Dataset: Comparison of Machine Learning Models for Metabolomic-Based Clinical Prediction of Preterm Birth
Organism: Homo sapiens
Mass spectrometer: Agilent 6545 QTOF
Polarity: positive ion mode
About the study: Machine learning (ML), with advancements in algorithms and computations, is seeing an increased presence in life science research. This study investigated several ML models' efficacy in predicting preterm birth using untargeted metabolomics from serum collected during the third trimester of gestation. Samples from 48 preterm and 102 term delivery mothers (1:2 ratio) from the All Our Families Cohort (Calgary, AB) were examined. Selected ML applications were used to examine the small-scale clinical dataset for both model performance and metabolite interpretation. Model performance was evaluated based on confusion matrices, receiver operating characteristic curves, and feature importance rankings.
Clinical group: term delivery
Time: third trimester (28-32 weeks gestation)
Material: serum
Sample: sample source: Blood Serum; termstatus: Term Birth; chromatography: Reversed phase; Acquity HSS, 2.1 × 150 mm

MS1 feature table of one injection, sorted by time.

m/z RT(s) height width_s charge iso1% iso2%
253.139 434 3.9e2 4 - - -
521.311 434 6.7e2 8 2 53 -
285.166 434 5.5e2 5 - - -
353.192 434 5.4e2 4 - - -
499.297 434 7.7e2 10 - - -
543.322 435 4.8e2 8 2 55 -
266.145 435 1.7e3 3 2 33 -
261.145 435 1.1e3 6 - - -
478.350 435 4.8e2 2 - - -
219.159 435 1.5e3 3 - - -
263.124 435 1.2e3 4 - - -
172.028 435 9.7e2 4 - - -
239.128 435 3.9e2 2 - - -
320.100 436 1.6e3 4 - - -
170.083 436 7.9e2 4 - - -
188.000 436 7.4e2 3 - - -
150.072 436 6.6e2 4 - - -
109.100 436 6.2e2 5 - - -
57.069 436 5.5e2 4 - - -
414.299 436 4.3e2 3 - - -
131.001 436 1.8e3 4 - - -
127.112 436 1.4e3 4 - - -
291.156 436 1.1e3 8 - - -
327.140 436 1.1e3 6 - - -
313.096 436 6.3e2 4 - - -
217.119 436 5.6e2 5 - - -
432.309 436 4.3e2 3 - - -
241.140 437 2.0e3 5 - - -
209.114 437 1.1e3 5 - - -
445.276 437 9.9e2 8 - - -
345.223 437 8.6e2 8 - - -
267.156 437 5.9e2 15 - - -
219.174 438 4.3e2 4 - - -
265.176 439 1.9e3 9 - - -
389.249 439 1.8e3 9 - - -
433.274 440 1.3e3 11 - - -
247.130 440 5.7e2 9 - - -
477.300 440 8.1e2 11 - - -
255.156 440 1.0e3 5 - - -
167.143 440 9.6e2 4 - - -
185.153 440 7.2e2 4 - - -
378.151 440 4.3e2 2 - - -
132.567 441 5.3e2 4 - - -
351.176 441 8.3e2 4 - - -
156.578 441 5.1e2 4 - - -
275.124 441 4.4e2 5 - - -
279.192 441 4.0e2 13 - - -
123.116 441 4.3e2 3 - - -
163.075 442 9.9e2 3 - - -
277.140 442 9.4e2 20 - - -
247.093 442 4.6e2 3 - - -
249.109 442 1.8e3 4 - - -
239.126 442 1.0e3 4 - - -
90.976 442 5.8e2 6 - - -
245.050 442 4.1e2 3 - - -
226.951 442 4.0e2 9 - - -
191.105 442 4.0e2 2 - - -
355.143 442 1.5e3 3 - - -
271.049 442 1.4e3 4 - - -
243.055 442 1.2e3 4 - - -
215.059 442 6.2e2 3 - - -
390.251 442 5.4e2 9 - - -
177.006 442 4.5e2 8 - - -
299.151 442 4.3e2 2 - - -
175.070 442 4.1e2 2 - - -
210.080 443 1.4e3 3 - - -
169.053 443 1.3e3 3 - - -
216.097 443 1.2e3 3 - - -
226.052 443 6.2e2 3 - - -
521.326 443 5.1e2 13 - - -
256.085 443 4.8e2 2 - - -
199.180 443 4.7e2 3 - - -
340.178 443 4.1e2 2 - - -
296.255 443 1.3e3 3 - - -
70.991 443 5.7e2 31 - - -
218.115 443 4.0e2 3 - - -
158.153 444 8.2e2 4 - - -
205.143 444 6.1e2 3 - - -
87.044 444 4.4e2 3 - - -
402.168 444 6.5e2 3 - - -
278.172 444 4.1e2 2 - - -
86.517 445 4.5e2 5 - - -
307.098 445 8.3e2 4 - - -
299.145 445 6.3e2 5 - - -
387.205 445 5.3e2 3 - - -
304.149 445 3.9e2 4 - - -
309.128 445 2.6e3 4 1 14 -
230.247 445 1.3e3 4 - - -
170.083 446 2.1e3 6 - - -
237.109 446 7.9e2 5 - - -
369.187 446 7.7e2 7 - - -
605.355 446 4.5e2 2 - - -
98.975 446 4.0e2 5 - - -
172.028 446 2.6e3 6 - - -
247.121 446 1.6e3 2 - - -
188.000 446 1.5e3 6 - - -
107.966 446 1.5e3 9 - - -
461.267 446 1.2e3 3 - - -
405.077 446 1.1e3 5 - - -
481.273 446 9.7e2 3 - - -
313.096 446 8.6e2 6 - - -
325.092 446 8.0e2 4 - - -
183.069 446 7.1e2 4 - - -
512.202 446 6.7e2 3 - - -
366.181 446 6.6e2 4 - - -
355.194 446 6.3e2 3 - - -
247.619 446 6.1e2 2 - - -
365.123 446 5.9e2 3 - - -
243.941 446 5.9e2 4 - - -
356.194 446 5.4e2 2 - - -
606.239 446 5.0e2 2 - - -
475.256 446 5.0e2 3 - - -
456.074 446 4.6e2 3 - - -
623.229 446 4.3e2 3 - - -
459.291 446 2.2e3 4 1 23 -
246.119 446 1.8e3 4 2 49 -
230.144 446 1.5e3 4 2 35 -
371.097 446 1.5e3 4 - - -
275.116 446 1.5e3 3 - - -
388.087 446 1.3e3 4 - - -
240.129 446 1.3e3 3 2 28 -
109.101 446 1.1e3 6 - - -
339.218 446 1.1e3 3 2 45 -
349.203 446 9.6e2 3 - - -
248.117 446 7.6e2 3 - - -
257.106 446 7.1e2 4 - - -
319.081 446 7.0e2 5 - - -
364.116 446 6.4e2 4 - - -
373.663 446 5.4e2 4 2 76 -
191.996 446 4.7e2 4 - - -
367.172 446 4.6e2 10 - - -
263.123 447 1.8e3 5 - - -
190.000 447 9.2e2 4 - - -
129.057 447 8.5e2 6 - - -
307.151 447 6.3e2 16 - - -
151.566 447 5.8e2 5 - - -
283.128 447 3.9e2 2 - - -
309.166 447 1.1e3 11 - - -
349.158 447 6.2e2 3 - - -
170.585 447 5.8e2 6 - - -
321.083 447 4.4e2 4 - - -
288.289 447 4.0e2 3 - - -
57.069 447 1.6e3 5 - - -
318.075 447 1.4e3 6 - - -
276.156 447 7.2e2 2 - - -
318.300 447 4.4e2 3 - - -
175.079 448 9.1e2 7 - - -
112.991 448 7.7e2 7 - - -
353.192 448 4.2e2 10 - - -
245.114 448 1.5e3 3 - - -
293.171 448 1.2e3 7 - - -
281.135 448 1.1e3 5 - - -
289.140 448 9.5e2 4 - - -
313.197 448 1.5e3 6 - - -
279.156 448 1.2e3 8 - - -
290.268 449 1.3e3 3 - - -
369.223 449 8.0e2 3 - - -
385.182 449 5.7e2 11 - - -
315.176 449 4.5e2 6 - - -
282.113 449 4.4e2 3 - - -
293.135 450 1.5e3 5 - - -
249.145 450 1.3e3 11 - - -
359.202 450 4.3e2 8 - - -
259.132 450 4.7e2 7 - - -
243.158 451 6.5e2 3 - - -
205.119 451 4.0e2 8 - - -
528.318 451 9.4e2 10 - - -
311.145 451 6.0e2 6 - - -
295.187 452 1.1e3 4 - - -
211.130 452 1.2e3 4 - - -
217.119 452 7.3e2 4 - - -
104.008 452 4.0e2 13 - - -
440.767 452 6.6e2 11 - - -
506.305 453 1.1e3 10 - - -
337.161 453 5.5e2 4 - - -
484.292 453 1.2e3 10 2 63 -
528.820 453 4.7e2 9 - - -
594.357 453 4.6e2 8 - - -
184.170 453 4.1e2 2 - - -
550.832 454 4.2e2 7 - - -
407.202 454 2.4e3 4 1 18 -
418.252 454 1.5e3 8 2 35 -
396.239 454 1.1e3 11 2 40 -
295.151 454 9.1e2 5 - - -
272.258 454 5.2e2 3 - - -
158.002 454 4.6e2 10 - - -
462.278 454 1.2e3 9 2 62 -
238.142 454 4.1e2 8 - - -
550.331 455 6.4e2 10 - - -
345.273 455 5.6e2 3 - - -
506.806 455 5.3e2 10 - - -
725.464 455 4.7e2 11 - - -
219.135 455 5.7e2 14 - - -
440.266 455 1.4e3 9 - - -
374.226 455 7.0e2 9 2 52 -
158.153 456 2.1e3 4 - - -
199.132 456 7.9e2 3 - - -
259.093 456 6.0e2 4 - - -
572.344 456 5.5e2 10 - - -
637.411 456 4.8e2 11 - - -
